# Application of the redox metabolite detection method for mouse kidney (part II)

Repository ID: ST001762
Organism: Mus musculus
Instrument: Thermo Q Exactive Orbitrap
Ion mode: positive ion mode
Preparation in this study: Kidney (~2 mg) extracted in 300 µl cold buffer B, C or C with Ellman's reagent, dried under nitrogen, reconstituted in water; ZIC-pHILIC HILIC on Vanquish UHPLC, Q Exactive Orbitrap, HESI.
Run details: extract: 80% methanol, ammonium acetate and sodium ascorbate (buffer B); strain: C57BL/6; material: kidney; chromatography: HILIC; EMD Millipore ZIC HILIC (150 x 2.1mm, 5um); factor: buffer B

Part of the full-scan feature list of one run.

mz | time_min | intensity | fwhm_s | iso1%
298.096 | 6.43 | 6.6e4 | 12 | -
423.197 | 6.46 | 6.4e5 | 27 | 21
201.087 | 6.46 | 2.4e5 | 24 | -
445.179 | 6.46 | 1.7e5 | 21 | -
158.117 | 6.46 | 1.4e5 | 33 | -
138.062 | 6.46 | 1.4e5 | 13 | -
130.154 | 6.46 | 1.1e5 | 21 | -
263.171 | 6.46 | 9.2e4 | 12 | -
512.159 | 6.46 | 8.8e4 | 22 | -
157.097 | 6.46 | 7.2e4 | 16 | -
358.198 | 6.46 | 6.5e4 | 28 | -
218.113 | 6.48 | 4.0e5 | 21 | -
407.269 | 6.48 | 2.5e5 | 99 | -
838.164 | 6.48 | 1.9e5 | 19 | -
806.569 | 6.48 | 1.8e5 | 80 | -
417.029 | 6.48 | 1.5e5 | 15 | -
312.992 | 6.48 | 1.3e5 | 19 | -
395.047 | 6.48 | 8.2e4 | 15 | -
326.071 | 6.48 | 7.5e4 | 18 | -
582.197 | 6.48 | 7.2e4 | 13 | -
261.242 | 6.48 | 6.9e4 | 39 | -
232.094 | 6.51 | 8.3e5 | 19 | -
119.016 | 6.51 | 5.5e5 | 21 | -
199.063 | 6.51 | 4.0e5 | 19 | -
258.108 | 6.51 | 1.9e5 | 21 | -
246.974 | 6.51 | 1.1e5 | 16 | -
221.045 | 6.51 | 1.0e5 | 9 | -
202.107 | 6.51 | 8.5e4 | 22 | -
246.133 | 6.51 | 8.1e4 | 27 | -
265.014 | 6.53 | 1.4e5 | 19 | -
371.128 | 6.53 | 1.3e5 | 19 | -
224.992 | 6.53 | 1.1e5 | 16 | -
289.212 | 6.53 | 8.6e4 | 19 | -
432.106 | 6.53 | 6.8e4 | 13 | -
267.155 | 6.56 | 9.5e5 | 25 | 13
186.076 | 6.56 | 8.8e5 | 36 | -
231.000 | 6.56 | 3.6e5 | 21 | -
149.023 | 6.56 | 3.3e5 | 105 | -
282.048 | 6.56 | 2.6e5 | 19 | -
289.175 | 6.56 | 2.5e5 | 18 | -
